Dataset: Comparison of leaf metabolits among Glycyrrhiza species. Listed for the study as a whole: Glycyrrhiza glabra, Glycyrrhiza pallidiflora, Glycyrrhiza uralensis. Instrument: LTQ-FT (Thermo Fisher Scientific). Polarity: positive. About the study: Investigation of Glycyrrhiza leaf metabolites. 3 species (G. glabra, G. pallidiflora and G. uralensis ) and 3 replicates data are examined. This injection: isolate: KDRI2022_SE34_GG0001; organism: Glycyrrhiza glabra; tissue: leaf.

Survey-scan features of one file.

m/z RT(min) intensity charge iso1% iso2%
1123.682 2.09 2.8e4 1 71 25
810.417 2.09 2.6e4 2 92 -
611.294 5.04 1.0e5 - - -
410.951 5.13 3.8e4 - - -
308.000 5.13 2.8e4 - - -
423.955 5.15 6.1e4 - - -
296.971 5.15 6.1e4 - - -
280.988 5.15 5.8e4 - - -
265.018 5.15 3.6e4 - - -
299.004 5.15 2.9e4 - - -
281.994 5.15 2.6e4 - - -
208.039 5.18 1.0e5 - - -
265.011 5.18 5.9e4 - - -
213.018 5.20 6.1e4 - - -
376.038 5.20 4.0e4 - - -
208.038 5.20 3.2e4 - - -
378.035 5.25 3.4e4 - - -
376.038 5.36 8.9e4 1 19 81
235.181 5.36 4.7e4 1 16 -
309.998 5.36 3.1e4 - - -
610.284 5.39 5.7e4 1 13 -
810.416 5.39 3.8e4 2 100 -
308.001 5.39 3.7e4 - - -
380.032 5.39 2.8e4 1 15 -
235.181 5.41 5.1e4 1 15 -
680.225 5.46 2.9e4 - - -
287.162 5.48 7.4e4 1 14 -
1139.653 5.48 6.4e4 1 75 28
632.650 5.51 2.5e4 - - -
578.909 5.56 5.1e4 - - -
410.986 5.56 4.5e4 - - -
494.947 5.56 3.2e4 - - -
746.833 5.56 3.2e4 - - -
662.870 5.59 3.8e4 - - -
526.758 5.61 2.7e4 - - -
794.617 5.64 1.0e5 - - -
878.579 5.64 7.5e4 - - -
796.615 5.64 4.9e4 - - -
964.539 5.64 4.6e4 - - -
880.577 5.64 4.6e4 - - -
1046.501 5.64 3.7e4 - - -
962.540 5.64 3.7e4 - - -
1048.498 5.64 3.5e4 - - -
710.621 5.64 3.2e4 - - -
694.681 5.64 2.9e4 - - -
630.689 5.64 2.9e4 - - -
626.666 5.64 2.8e4 - - -
546.728 5.64 2.7e4 - - -
610.719 5.64 2.6e4 - - -
290.841 5.66 6.3e4 - - -
669.673 5.66 3.0e4 1 56 -
206.886 5.69 1.0e5 - - -
292.846 5.69 8.6e4 - - -
594.703 5.69 5.6e4 - - -
376.807 5.69 5.4e4 - - -
374.799 5.69 4.7e4 - - -
458.756 5.69 3.1e4 - - -
542.712 5.69 3.1e4 - - -
292.840 5.69 2.6e4 - - -
290.844 5.71 7.3e4 - - -
206.883 5.71 5.0e4 - - -
206.885 5.71 3.8e4 - - -
378.035 5.89 4.0e4 - - -
598.139 5.95 6.1e4 - - -
560.183 5.95 5.4e4 1 27 -
543.133 5.99 5.1e4 - - -
638.251 6.02 4.0e4 - - -
476.198 6.07 9.1e4 - - -
652.230 6.07 5.9e4 1 18 -
439.141 6.07 3.7e4 - - -
490.213 6.07 2.7e4 - - -
490.177 6.11 1.3e5 1 24 -
455.117 6.11 9.5e4 1 20 -
381.080 6.11 4.9e4 - - -
504.193 6.14 8.7e4 1 17 -
395.095 6.14 3.4e4 - - -
810.918 6.19 4.2e4 - - -
365.105 6.19 3.5e4 - - -
325.113 6.19 2.8e4 - - -
378.035 6.22 5.5e4 - - -
324.115 6.22 4.2e4 - - -
533.194 6.26 6.5e4 - - -
353.114 6.26 3.2e4 - - -
555.176 6.26 2.7e4 - - -
681.201 6.30 1.2e5 - - -
543.133 6.30 1.0e5 1 18 -
681.220 6.30 8.1e4 - - -
1031.329 6.30 5.1e4 - - -
353.108 6.30 4.7e4 - - -
541.160 6.30 3.1e4 - - -
527.140 6.30 2.8e4 - - -
376.038 6.33 6.9e4 1 23 6
869.276 6.33 5.0e4 1 31 -
864.321 6.33 4.6e4 - - -
259.584 6.33 3.8e4 - - -
235.181 6.33 3.6e4 - - -
522.186 6.33 2.6e4 - - -
488.198 6.38 3.8e4 - - -
360.141 6.41 1.1e5 1 8 -
685.241 6.41 7.3e4 - - -
